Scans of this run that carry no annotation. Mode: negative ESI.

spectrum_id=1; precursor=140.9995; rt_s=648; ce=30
# Peak m/z  Abundance
117.0163  999
130.9197  889
133.1614  830
96.0916  781
86.0444  777
125.8917  770
111.0575  756
END

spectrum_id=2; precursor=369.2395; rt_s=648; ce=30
# Peak m/z  Abundance
218.9493  999
203.1655  998
123.9302  941
325.3554  815
110.8828  755
END

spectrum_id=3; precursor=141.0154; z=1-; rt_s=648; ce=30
# Peak m/z  Abundance
138.7008  999
76.1820  986
115.3808  961
76.9838  929
END

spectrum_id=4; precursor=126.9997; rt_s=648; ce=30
# Peak m/z  Abundance
89.4159  999
END

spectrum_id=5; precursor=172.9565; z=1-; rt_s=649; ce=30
# Peak m/z  Abundance
154.9458  999
172.9565  206
END

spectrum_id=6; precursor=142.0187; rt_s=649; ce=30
# Peak m/z  Abundance
103.5820  999
76.3653  855
END

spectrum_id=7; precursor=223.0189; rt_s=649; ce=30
# Peak m/z  Abundance
141.0154  999
99.0048  44
END

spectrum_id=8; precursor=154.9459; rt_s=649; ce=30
# Peak m/z  Abundance
154.9458  999
72.9915  254
73.0281  18
113.0593  14
END

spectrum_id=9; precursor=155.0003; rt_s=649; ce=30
# Peak m/z  Abundance
72.9916  999
73.0278  92
151.9754  45
92.8575  44
END

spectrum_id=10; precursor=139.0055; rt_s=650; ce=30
# Peak m/z  Abundance
96.9585  999
139.0056  257
93.8082  47
74.8893  44
END

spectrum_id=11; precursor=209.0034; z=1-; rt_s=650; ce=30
# Peak m/z  Abundance
126.9997  999
141.0154  203
END

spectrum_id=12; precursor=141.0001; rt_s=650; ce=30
# Peak m/z  Abundance
74.5823  999
80.9991  903
85.1995  846
END

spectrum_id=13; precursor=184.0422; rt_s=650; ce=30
# Peak m/z  Abundance
184.0421  999
166.0310  86
76.9685  50
94.9789  44
182.0266  15
78.9842  10
110.9547  7
END

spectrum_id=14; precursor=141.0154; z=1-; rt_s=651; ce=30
# Peak m/z  Abundance
133.2308  999
79.5110  942
72.6660  939
END

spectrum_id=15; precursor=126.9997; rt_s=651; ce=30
# Peak m/z  Abundance
117.8727  999
95.0517  927
END

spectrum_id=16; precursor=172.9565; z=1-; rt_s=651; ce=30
# Peak m/z  Abundance
154.9458  999
172.9565  205
END

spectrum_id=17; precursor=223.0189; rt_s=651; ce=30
# Peak m/z  Abundance
141.0154  999
99.0049  46
END

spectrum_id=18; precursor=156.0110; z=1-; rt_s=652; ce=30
# Peak m/z  Abundance
156.0109  999
92.0490  440
79.9796  36
END

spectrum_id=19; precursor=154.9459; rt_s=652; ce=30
# Peak m/z  Abundance
154.9459  999
72.9916  292
73.0279  28
92.0493  16
94.9787  15
END

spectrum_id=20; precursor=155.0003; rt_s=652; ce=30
# Peak m/z  Abundance
72.9915  999
73.0277  102
155.0002  52
END

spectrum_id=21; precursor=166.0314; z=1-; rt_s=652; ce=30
# Peak m/z  Abundance
148.0209  999
END

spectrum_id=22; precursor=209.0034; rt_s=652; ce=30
# Peak m/z  Abundance
126.9997  999
141.0154  265
END

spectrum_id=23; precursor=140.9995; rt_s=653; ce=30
# Peak m/z  Abundance
129.8301  999
102.3755  896
END

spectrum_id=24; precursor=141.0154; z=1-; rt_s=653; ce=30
# Peak m/z  Abundance
73.0475  999
118.9599  912
133.6723  908
92.4461  894
131.3425  889
115.4498  846
END

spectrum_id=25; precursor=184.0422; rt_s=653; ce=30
# Peak m/z  Abundance
184.0422  999
166.0316  128
76.9684  62
94.9791  31
182.0256  17
166.0862  10
82.8712  8
149.1366  8
114.9797  7
END

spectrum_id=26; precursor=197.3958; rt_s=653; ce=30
# Peak m/z  Abundance
154.9474  999
115.0753  908
176.9280  855
132.0811  669
71.9791  586
END

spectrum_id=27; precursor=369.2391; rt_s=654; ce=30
# Peak m/z  Abundance
280.0371  999
177.9108  795
73.3182  751
96.0027  751
END

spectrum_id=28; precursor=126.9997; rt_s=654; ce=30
# Peak m/z  Abundance
85.3823  999
END

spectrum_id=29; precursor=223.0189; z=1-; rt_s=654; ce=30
# Peak m/z  Abundance
141.0154  999
99.0047  43
END

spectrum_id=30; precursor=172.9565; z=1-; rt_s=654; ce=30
# Peak m/z  Abundance
154.9459  999
172.9565  188
END

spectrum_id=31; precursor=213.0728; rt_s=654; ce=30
# Peak m/z  Abundance
149.1152  999
147.0994  475
142.0033  209
93.0524  171
92.0490  164
136.0425  144
141.0003  133
157.0148  124
137.0458  107
148.1121  98
156.0111  66
END

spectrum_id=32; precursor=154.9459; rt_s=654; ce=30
# Peak m/z  Abundance
154.9459  999
72.9916  256
73.0278  51
79.9554  18
END

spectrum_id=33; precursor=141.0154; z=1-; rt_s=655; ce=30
# Peak m/z  Abundance
114.4354  999
118.0643  915
120.1892  915
85.5228  837
END

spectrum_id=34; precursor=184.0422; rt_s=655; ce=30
# Peak m/z  Abundance
184.0422  999
166.0314  93
76.9685  56
94.9788  44
182.0271  34
129.9946  8
148.0217  8
164.0164  7
END

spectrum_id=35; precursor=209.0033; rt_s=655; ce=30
# Peak m/z  Abundance
126.9997  999
141.0152  250
191.0558  93
END

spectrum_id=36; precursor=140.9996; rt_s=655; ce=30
# Peak m/z  Abundance
128.2675  999
88.5140  800
END

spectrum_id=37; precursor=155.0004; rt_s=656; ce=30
# Peak m/z  Abundance
72.9916  999
147.7081  52
71.7381  50
END

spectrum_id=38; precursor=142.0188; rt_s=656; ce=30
# Peak m/z  Abundance
142.0394  999
END

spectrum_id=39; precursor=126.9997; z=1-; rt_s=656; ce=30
# Peak m/z  Abundance
74.2933  999
94.7110  813
END

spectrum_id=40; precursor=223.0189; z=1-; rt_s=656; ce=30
# Peak m/z  Abundance
141.0154  999
99.0050  52
END

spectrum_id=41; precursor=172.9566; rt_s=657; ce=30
# Peak m/z  Abundance
154.9459  999
172.9565  205
END

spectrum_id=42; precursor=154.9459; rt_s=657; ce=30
# Peak m/z  Abundance
154.9459  999
72.9915  236
73.0277  34
70.0695  14
115.9711  13
END

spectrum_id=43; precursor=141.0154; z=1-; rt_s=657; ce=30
# Peak m/z  Abundance
74.2910  999
114.1335  982
END

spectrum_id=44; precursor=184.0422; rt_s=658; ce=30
# Peak m/z  Abundance
184.0421  999
166.0316  126
76.9684  50
94.9790  38
182.0266  16
164.0155  10
120.9408  7
END

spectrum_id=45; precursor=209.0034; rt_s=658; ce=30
# Peak m/z  Abundance
126.9997  999
141.0159  192
END

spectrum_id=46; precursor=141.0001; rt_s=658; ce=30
# Peak m/z  Abundance
105.0949  999
75.9338  974
86.9562  926
71.7839  925
END

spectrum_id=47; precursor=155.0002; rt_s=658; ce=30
# Peak m/z  Abundance
72.9915  999
73.0281  85
113.0587  68
END

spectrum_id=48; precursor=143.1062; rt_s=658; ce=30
# Peak m/z  Abundance
143.1062  999
101.1499  166
END

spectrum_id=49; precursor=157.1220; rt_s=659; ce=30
# Peak m/z  Abundance
113.9247  999
157.1220  942
75.0072  310
98.9375  212
93.0527  88
89.0228  82
END

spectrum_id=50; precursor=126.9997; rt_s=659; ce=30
# Peak m/z  Abundance
99.7755  999
78.8107  943
91.8606  874
END

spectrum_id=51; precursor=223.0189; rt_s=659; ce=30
# Peak m/z  Abundance
141.0154  999
99.0048  46
END

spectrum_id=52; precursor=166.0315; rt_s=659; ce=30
# Peak m/z  Abundance
148.0211  999
122.0594  800
101.9341  736
END

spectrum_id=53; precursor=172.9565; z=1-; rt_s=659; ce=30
# Peak m/z  Abundance
154.9459  999
172.9565  209
END

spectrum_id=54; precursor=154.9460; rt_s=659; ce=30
# Peak m/z  Abundance
154.9459  999
72.9916  285
73.0279  33
113.0592  15
131.0201  15
END

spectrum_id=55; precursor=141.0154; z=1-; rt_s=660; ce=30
# Peak m/z  Abundance
88.0103  999
136.1436  946
73.0181  845
76.9743  824
79.9664  809
113.1190  774
107.9185  753
127.1702  750
80.0664  744
133.8986  723
111.9120  692
74.1012  690
121.8587  654
108.1171  633
71.9563  627
89.9444  625
END

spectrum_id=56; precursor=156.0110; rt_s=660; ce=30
# Peak m/z  Abundance
156.0110  999
92.0490  474
78.9719  31
79.9795  29
END

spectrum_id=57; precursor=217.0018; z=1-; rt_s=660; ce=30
# Peak m/z  Abundance
174.9910  999
217.0019  726
132.9806  51
156.9415  46
END

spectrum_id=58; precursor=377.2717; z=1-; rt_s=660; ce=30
# Peak m/z  Abundance
199.1202  999
304.2094  267
287.8947  224
258.0816  222
234.9658  208
83.0620  171
END

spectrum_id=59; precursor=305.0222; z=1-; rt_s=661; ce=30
# Peak m/z  Abundance
141.0154  999
141.0498  47
END

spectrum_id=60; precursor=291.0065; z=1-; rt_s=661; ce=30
# Peak m/z  Abundance
126.9997  999
141.0154  430
232.9243  45
END

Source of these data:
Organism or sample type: Homo sapiens
Instrument: Thermo Q Exactive Plus Orbitrap
Sample: time: time point 4; method: CSH, negative mode; material: jejunum lumen supernatant; factor: Time point 4
Data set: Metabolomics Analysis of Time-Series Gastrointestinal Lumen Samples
